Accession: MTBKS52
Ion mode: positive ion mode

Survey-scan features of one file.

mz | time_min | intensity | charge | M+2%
644.624 | 16.90 | 2.6e1 | - | -
414.282 | 16.90 | 2.5e1 | - | -
700.673 | 16.90 | 2.2e1 | - | -
399.320 | 16.90 | 2.2e1 | - | -
626.672 | 16.90 | 1.3e1 | - | -
607.587 | 16.91 | 3.2e1 | - | -
635.629 | 16.91 | 2.7e1 | - | -
652.667 | 16.91 | 2.7e1 | - | -
508.490 | 16.91 | 2.0e1 | - | -
536.169 | 16.91 | 1.3e1 | - | -
541.450 | 16.91 | 9.1e0 | - | -
577.558 | 16.92 | 3.2e1 | - | -
538.542 | 16.92 | 3.2e1 | - | -
609.615 | 16.92 | 3.1e1 | - | -
642.598 | 16.92 | 2.4e1 | - | -
443.338 | 16.92 | 1.7e1 | - | -
526.536 | 16.93 | 3.2e1 | - | -
646.632 | 16.93 | 3.1e1 | - | -
575.554 | 16.93 | 2.4e1 | - | -
591.562 | 16.93 | 2.3e1 | - | -
609.642 | 16.93 | 2.3e1 | - | -
647.627 | 16.93 | 2.2e1 | - | -
436.370 | 16.93 | 1.3e1 | - | -
746.607 | 16.93 | 6.1e0 | - | -
391.297 | 16.94 | 4.3e1 | - | -
593.587 | 16.94 | 3.6e1 | - | -
591.572 | 16.94 | 3.6e1 | - | -
660.645 | 16.94 | 3.4e1 | - | -
658.637 | 16.94 | 3.1e1 | - | -
503.438 | 16.94 | 1.0e1 | - | -
105.957 | 16.94 | 1.0e1 | - | -
664.685 | 16.95 | 3.2e1 | - | -
631.605 | 16.95 | 2.7e1 | - | -
588.557 | 16.95 | 2.6e1 | - | -
521.500 | 16.95 | 1.4e1 | - | -
136.031 | 16.95 | 1.3e1 | - | -
492.474 | 16.95 | 9.1e0 | - | -
564.554 | 16.96 | 4.4e1 | 1 | -
524.525 | 16.96 | 2.9e1 | - | -
136.025 | 16.96 | 1.2e1 | - | -
493.434 | 16.96 | 8.1e0 | - | -
596.617 | 16.97 | 3.7e1 | - | -
579.576 | 16.97 | 3.4e1 | - | -
563.532 | 16.97 | 2.4e1 | - | -
569.493 | 16.97 | 1.1e1 | - | -
646.647 | 16.98 | 3.1e1 | - | -
628.585 | 16.98 | 2.2e1 | - | -
109.103 | 16.98 | 9.2e0 | - | -
578.588 | 16.99 | 3.9e1 | - | -
175.154 | 16.99 | 2.7e1 | - | -
704.706 | 16.99 | 2.4e1 | - | -
313.337 | 17.00 | 4.3e1 | - | -
211.175 | 17.00 | 4.1e1 | - | -
632.627 | 17.00 | 3.9e1 | - | -
193.165 | 17.00 | 3.5e1 | - | -
649.666 | 17.00 | 2.7e1 | - | -
338.540 | 17.00 | 1.9e1 | - | -
525.527 | 17.00 | 1.7e1 | - | -
198.189 | 17.00 | 1.4e1 | - | -
124.092 | 17.00 | 1.4e1 | - | -
384.362 | 17.00 | 1.1e1 | - | -
617.575 | 17.01 | 3.1e1 | - | -
574.548 | 17.01 | 3.0e1 | - | -
588.546 | 17.01 | 2.9e1 | - | -
701.647 | 17.01 | 1.2e1 | - | -
458.492 | 17.01 | 7.1e0 | - | -
554.572 | 17.03 | 4.1e1 | - | -
593.589 | 17.03 | 3.3e1 | - | -
672.664 | 17.03 | 3.2e1 | - | -
651.673 | 17.03 | 2.1e1 | - | -
669.598 | 17.03 | 1.5e1 | - | -
523.522 | 17.03 | 1.5e1 | - | -
611.523 | 17.03 | 1.0e1 | - | -
581.593 | 17.04 | 3.1e1 | - | -
539.542 | 17.04 | 2.2e1 | - | -
665.683 | 17.04 | 2.1e1 | - | -
602.578 | 17.05 | 4.1e1 | - | -
512.537 | 17.05 | 3.1e1 | - | -
589.562 | 17.05 | 2.7e1 | - | -
514.542 | 17.05 | 1.4e1 | - | -
541.578 | 17.05 | 1.4e1 | - | -
503.438 | 17.05 | 1.0e1 | - | -
493.445 | 17.05 | 9.8e0 | - | -
182.198 | 17.06 | 4.2e1 | - | -
674.668 | 17.06 | 3.7e1 | - | -
688.675 | 17.06 | 3.3e1 | - | -
624.647 | 17.07 | 3.8e1 | - | -
666.697 | 17.07 | 3.6e1 | - | -
619.604 | 17.07 | 3.3e1 | - | -
548.527 | 17.07 | 3.2e1 | - | -
597.626 | 17.07 | 2.2e1 | - | -
555.583 | 17.07 | 1.9e1 | - | -
129.992 | 17.07 | 1.6e1 | - | -
681.620 | 17.07 | 1.2e1 | - | -
616.595 | 17.07 | 3.6e1 | - | -
525.538 | 17.07 | 2.4e1 | - | -
102.095 | 17.07 | 2.4e1 | - | -
532.507 | 17.07 | 2.1e1 | - | -
492.469 | 17.07 | 1.4e1 | - | -
565.549 | 17.08 | 3.2e1 | - | -
